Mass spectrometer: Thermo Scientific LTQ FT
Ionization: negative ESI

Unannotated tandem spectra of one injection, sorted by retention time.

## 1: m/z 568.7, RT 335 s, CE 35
388.7/55
470.9/57
482.6/999
484.6/819
485.6/70
521.8/131
522.6/405
548.7/214
549.7/92
550.6/329

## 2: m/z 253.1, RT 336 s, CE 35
101.0/131
118.9/153
132.9/303
143.0/138
163.0/999
169.9/310
173.0/173
193.0/395
217.0/124
234.9/157

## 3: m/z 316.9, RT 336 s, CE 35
130.9/99
132.0/250
145.0/137
232.8/92
270.7/39
298.8/999

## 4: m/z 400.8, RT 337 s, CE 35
220.7/86
253.0/89
265.0/62
267.9/395
269.0/208
303.0/244
314.9/181
316.8/76
354.8/999
382.9/311

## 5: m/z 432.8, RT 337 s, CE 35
253.0/590
259.1/267
334.1/531
335.0/191
343.9/260
356.8/603
386.6/999
412.9/197
415.3/335
416.2/199

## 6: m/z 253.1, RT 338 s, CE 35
100.9/170
112.9/77
118.9/117
132.9/388
142.9/162
162.9/999
173.0/163
193.1/399
216.9/130
235.0/159

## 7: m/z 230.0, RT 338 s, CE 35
96.8/87
131.9/999
145.0/106

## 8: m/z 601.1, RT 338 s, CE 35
252.9/91
383.1/76
455.7/87
468.6/244
503.1/999
504.2/505
565.6/122
581.8/142
583.0/352
584.0/108

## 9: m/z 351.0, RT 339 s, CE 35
252.0/41
253.0/999

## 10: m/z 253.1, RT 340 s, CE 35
101.0/159
118.9/126
132.9/333
142.9/142
149.0/101
162.9/999
173.0/153
193.0/385
217.0/115
235.0/163

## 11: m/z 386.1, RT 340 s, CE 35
132.0/93
239.0/58
252.0/160
253.0/337
254.1/88
259.1/46
289.0/285
341.0/999
348.8/82
367.0/112

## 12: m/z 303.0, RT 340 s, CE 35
131.9/999
133.0/40

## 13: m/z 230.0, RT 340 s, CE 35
96.9/35
131.9/999
193.0/42

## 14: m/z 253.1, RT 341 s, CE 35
100.9/179
119.0/114
133.0/340
142.9/148
149.0/123
163.0/999
172.9/151
193.0/425
217.0/130
235.0/172

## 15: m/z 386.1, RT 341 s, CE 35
193.0/53
239.0/37
251.9/65
253.0/98
254.1/41
281.0/31
289.0/232
341.1/999
348.7/46
367.0/88

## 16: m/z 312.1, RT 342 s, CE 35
131.9/999
214.1/38
253.1/43

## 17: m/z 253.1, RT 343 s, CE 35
101.0/183
118.9/125
132.9/366
143.0/151
155.0/86
162.9/999
173.0/157
192.8/423
217.0/119
234.9/178

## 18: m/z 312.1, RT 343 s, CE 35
131.2/105
132.0/999
176.9/62
179.0/30
193.1/33
214.0/55
237.0/34
253.0/46
294.9/65

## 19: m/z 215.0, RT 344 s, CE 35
78.9/37
89.0/49
160.9/125
179.0/999
180.0/94
197.0/35

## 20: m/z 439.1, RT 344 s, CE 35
179.1/54
245.1/60
259.0/999
276.9/417
341.0/639
342.0/54
421.0/309
422.0/47

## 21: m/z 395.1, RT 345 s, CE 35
184.9/73
195.0/221
213.0/67
215.0/348
259.0/999
295.9/251
296.9/635
298.0/214
322.0/73
376.8/306

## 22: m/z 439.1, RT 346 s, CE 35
178.9/55
259.0/999
260.0/31
277.0/418
341.1/646
342.1/52
421.0/284

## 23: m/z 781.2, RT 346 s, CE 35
439.0/999

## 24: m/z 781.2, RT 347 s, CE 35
439.0/999

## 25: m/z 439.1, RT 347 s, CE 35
259.0/999
276.9/526
341.1/552
342.0/30
421.1/427

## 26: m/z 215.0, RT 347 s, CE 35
161.1/40
178.9/999
179.9/30

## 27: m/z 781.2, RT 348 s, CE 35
439.0/999

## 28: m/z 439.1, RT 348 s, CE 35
228.9/49
259.0/999
260.2/53
277.0/320
341.1/759
342.0/51
421.2/528
422.1/191

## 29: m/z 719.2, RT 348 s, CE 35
341.0/94
377.0/999
619.1/58

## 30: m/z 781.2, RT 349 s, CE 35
439.0/999

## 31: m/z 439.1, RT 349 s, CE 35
229.2/32
259.0/999
260.0/43
277.0/292
278.2/34
341.0/718
342.2/66
421.0/372

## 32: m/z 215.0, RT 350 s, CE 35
161.1/58
178.9/999
180.0/47

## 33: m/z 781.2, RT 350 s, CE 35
439.0/999

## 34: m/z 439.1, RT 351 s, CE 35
259.0/999
276.9/444
341.1/536
341.9/30
421.0/316
422.3/71

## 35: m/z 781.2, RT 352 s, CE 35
439.0/999

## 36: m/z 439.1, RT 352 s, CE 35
193.0/34
229.0/36
245.0/34
259.0/999
277.0/273
277.8/34
341.1/377
342.0/49
421.0/194

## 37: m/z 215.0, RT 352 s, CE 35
142.9/34
161.0/48
178.9/999
180.0/55

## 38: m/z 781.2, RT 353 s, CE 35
439.1/999

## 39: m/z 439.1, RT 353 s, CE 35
259.0/999
276.9/375
278.1/47
341.1/333
341.9/65
421.0/490

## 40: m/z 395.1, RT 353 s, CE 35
212.9/82
214.4/88
215.0/999
259.0/276
272.1/110
297.1/291
305.0/143
305.9/134
321.9/157
377.0/106

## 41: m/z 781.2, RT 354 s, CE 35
439.0/999

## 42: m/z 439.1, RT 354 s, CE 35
259.0/999
277.0/354
341.2/518
342.2/44
421.1/251
422.1/35

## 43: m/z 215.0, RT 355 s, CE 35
160.9/54
178.8/999
180.0/56

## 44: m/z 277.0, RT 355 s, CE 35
96.8/999

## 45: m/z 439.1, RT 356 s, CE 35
259.0/999
260.1/82
276.8/121
341.0/334
421.2/255
422.0/36

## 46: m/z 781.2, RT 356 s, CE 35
439.0/999

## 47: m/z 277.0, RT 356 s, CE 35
96.8/999

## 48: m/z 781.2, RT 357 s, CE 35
439.1/999
681.1/63

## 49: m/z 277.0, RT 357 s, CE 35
96.8/999

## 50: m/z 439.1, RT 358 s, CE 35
178.9/47
259.0/999
276.9/365
340.0/40
341.1/517
342.1/114
421.0/256

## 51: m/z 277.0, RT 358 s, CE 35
96.8/999

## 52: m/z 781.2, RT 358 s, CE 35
439.1/999
681.0/131
682.1/38

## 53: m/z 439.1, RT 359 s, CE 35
216.3/35
259.0/999
277.0/330
341.0/541
342.0/160
392.9/48
421.1/253
422.1/70

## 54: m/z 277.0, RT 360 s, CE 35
96.9/999

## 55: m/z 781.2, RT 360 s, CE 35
439.0/999
603.3/33
643.1/37
681.0/215
682.0/57

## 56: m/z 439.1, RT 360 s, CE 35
229.0/85
259.0/999
277.1/187
340.1/30
341.0/511
342.1/208
421.1/206
422.1/212

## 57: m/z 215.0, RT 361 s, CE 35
161.0/48
178.9/999
180.0/68

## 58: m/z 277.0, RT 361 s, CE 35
96.9/999

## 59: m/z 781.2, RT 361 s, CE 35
439.0/999
603.0/123
643.0/81
681.0/482
682.0/123
683.0/62
684.0/32
761.1/63

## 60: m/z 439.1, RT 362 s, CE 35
178.9/47
218.9/42
229.0/46
245.0/38
258.9/999
276.9/258
341.1/510
342.1/236
421.0/267
422.1/100

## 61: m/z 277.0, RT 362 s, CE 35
96.8/999
179.1/34
238.9/33

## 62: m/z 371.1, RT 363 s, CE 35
191.0/999

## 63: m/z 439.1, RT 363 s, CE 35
217.1/72
218.8/78
258.9/999
260.0/55
276.9/279
303.1/55
341.0/607
342.0/460
421.1/295
422.1/107

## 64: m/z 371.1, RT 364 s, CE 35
191.0/999

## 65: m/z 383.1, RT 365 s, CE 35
191.0/999

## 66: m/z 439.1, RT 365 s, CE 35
259.0/999
260.1/38
277.0/135
278.0/53
324.9/41
339.9/37
340.9/372
342.0/217
421.0/282
422.1/119

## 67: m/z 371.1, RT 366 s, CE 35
191.0/999

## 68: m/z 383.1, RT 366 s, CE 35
190.9/999

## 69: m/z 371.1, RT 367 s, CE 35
191.0/999

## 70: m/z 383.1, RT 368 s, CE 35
191.0/999

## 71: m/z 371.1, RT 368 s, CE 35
191.0/999

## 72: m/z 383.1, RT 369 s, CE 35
191.0/999

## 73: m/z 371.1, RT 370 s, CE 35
191.0/999

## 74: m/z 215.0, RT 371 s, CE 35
161.0/42
178.9/999
180.0/73

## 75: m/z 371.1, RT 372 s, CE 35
191.0/999
353.0/32

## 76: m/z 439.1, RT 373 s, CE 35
257.9/110
258.9/999
276.9/141
281.0/237
317.9/199
337.0/313
341.0/461
403.0/113
420.4/116
421.0/326

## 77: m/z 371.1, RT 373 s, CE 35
191.0/999
335.1/58
352.9/45

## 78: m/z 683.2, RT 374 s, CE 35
247.0/113
254.0/100
272.1/91
305.9/661
376.0/438
410.0/422
451.1/86
554.0/999
555.1/151
665.1/299

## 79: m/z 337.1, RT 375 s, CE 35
114.9/48
156.9/73
276.9/999
278.0/101

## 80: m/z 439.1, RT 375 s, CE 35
257.9/95
259.0/999
276.9/127
281.2/132
337.0/328
340.0/179
341.1/225
401.9/178
420.1/94
421.0/220

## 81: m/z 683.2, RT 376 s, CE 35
247.0/149
272.1/101
306.0/766
376.0/624
377.1/88
409.9/517
554.0/999
555.1/222
665.0/323
666.1/126

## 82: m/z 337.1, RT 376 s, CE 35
157.0/54
277.0/999
278.1/93

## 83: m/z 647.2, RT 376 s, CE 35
439.0/111
471.1/999
472.1/146
499.0/180
553.2/104
571.2/156
587.2/157
605.0/187
629.1/591
630.0/140

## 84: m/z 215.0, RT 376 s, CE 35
161.0/54
179.0/999
180.0/62
196.8/51

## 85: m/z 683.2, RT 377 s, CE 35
247.0/166
272.0/95
306.0/736
376.0/589
410.0/548
520.1/88
554.0/999
555.1/202
649.0/86
665.0/328

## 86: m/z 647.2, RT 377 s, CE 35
439.1/87
471.0/999
472.1/186
481.0/95
499.1/176
571.1/195
586.9/191
605.0/138
629.1/588
630.0/154

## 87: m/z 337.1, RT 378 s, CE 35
156.9/51
175.0/34
238.9/33
277.0/999
278.0/124

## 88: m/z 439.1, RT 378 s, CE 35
218.9/93
257.9/217
258.9/999
277.0/105
280.9/104
337.2/166
340.2/92
341.0/396
401.1/97
421.1/345

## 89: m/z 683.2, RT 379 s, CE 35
272.1/132
306.0/565
376.0/412
410.0/505
554.0/999
555.0/135
576.9/444
579.0/132
663.0/147
665.0/321

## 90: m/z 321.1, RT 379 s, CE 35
174.9/278
211.0/166
279.0/31
302.9/999
304.0/69

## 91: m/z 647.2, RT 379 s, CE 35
322.1/278
322.9/603
324.1/263
471.1/999
472.2/162
499.1/217
571.1/176
605.0/201
629.1/655
630.1/189

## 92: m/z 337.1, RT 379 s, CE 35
157.0/52
174.9/92
239.0/54
277.0/999
278.1/127

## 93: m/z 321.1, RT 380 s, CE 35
174.9/283
211.0/111
302.9/999
304.0/69

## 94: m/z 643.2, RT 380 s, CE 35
303.0/249
321.0/999
624.9/33

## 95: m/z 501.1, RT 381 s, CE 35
302.9/71
320.9/999
321.9/61
323.0/37

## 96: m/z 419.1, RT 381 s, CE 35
303.0/134
320.9/999
321.9/58

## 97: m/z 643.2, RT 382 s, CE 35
303.0/251
321.0/999

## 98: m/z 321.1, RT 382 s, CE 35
175.0/266
211.0/52
302.9/999
303.9/54

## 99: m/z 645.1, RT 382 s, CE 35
211.1/65
303.0/246
304.0/56
320.9/999
321.9/311
322.9/456

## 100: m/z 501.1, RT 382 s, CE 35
302.9/74
320.9/999
321.9/60
322.9/34

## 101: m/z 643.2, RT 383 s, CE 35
303.0/248
320.9/999

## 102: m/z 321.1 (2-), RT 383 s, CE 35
175.1/255
303.0/999
304.0/62

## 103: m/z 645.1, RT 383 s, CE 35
303.0/222
303.9/46
320.8/999
321.9/189
322.9/164

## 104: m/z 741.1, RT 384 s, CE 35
320.9/259
362.0/105
392.9/96
396.9/252
418.7/999
494.9/86
634.8/98
642.9/323
704.7/132
720.8/136

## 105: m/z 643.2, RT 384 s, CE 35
303.0/254
320.9/999

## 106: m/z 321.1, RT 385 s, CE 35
175.0/252
302.9/999
304.0/65

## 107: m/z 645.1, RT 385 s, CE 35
302.9/238
304.0/56
320.9/999
321.9/201
323.0/119

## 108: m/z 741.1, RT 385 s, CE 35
321.1/156
362.1/142
393.0/106
396.9/228
418.8/999
495.1/90
634.7/83
636.9/94
643.0/276
723.9/95

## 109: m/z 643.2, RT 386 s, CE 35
302.9/258
320.9/999

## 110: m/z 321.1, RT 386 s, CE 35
175.0/240
302.9/999
304.0/72

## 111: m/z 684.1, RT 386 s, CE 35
211.1/48
323.1/32
362.0/999
578.0/105
578.9/89
663.9/66
664.9/56

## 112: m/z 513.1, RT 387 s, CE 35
303.0/87
320.9/884
494.6/999

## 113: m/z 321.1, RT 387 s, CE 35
175.0/251
302.9/999
304.0/53

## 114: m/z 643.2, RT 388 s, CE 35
303.0/234
321.0/999

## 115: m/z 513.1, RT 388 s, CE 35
303.0/85
321.0/811
494.7/999

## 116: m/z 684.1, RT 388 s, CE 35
210.9/35
361.9/999
577.9/56
579.0/42

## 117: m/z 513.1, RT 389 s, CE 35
303.0/96
320.9/847
494.1/134
494.8/999

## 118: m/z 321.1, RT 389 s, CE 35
174.9/237
302.9/999
304.0/63
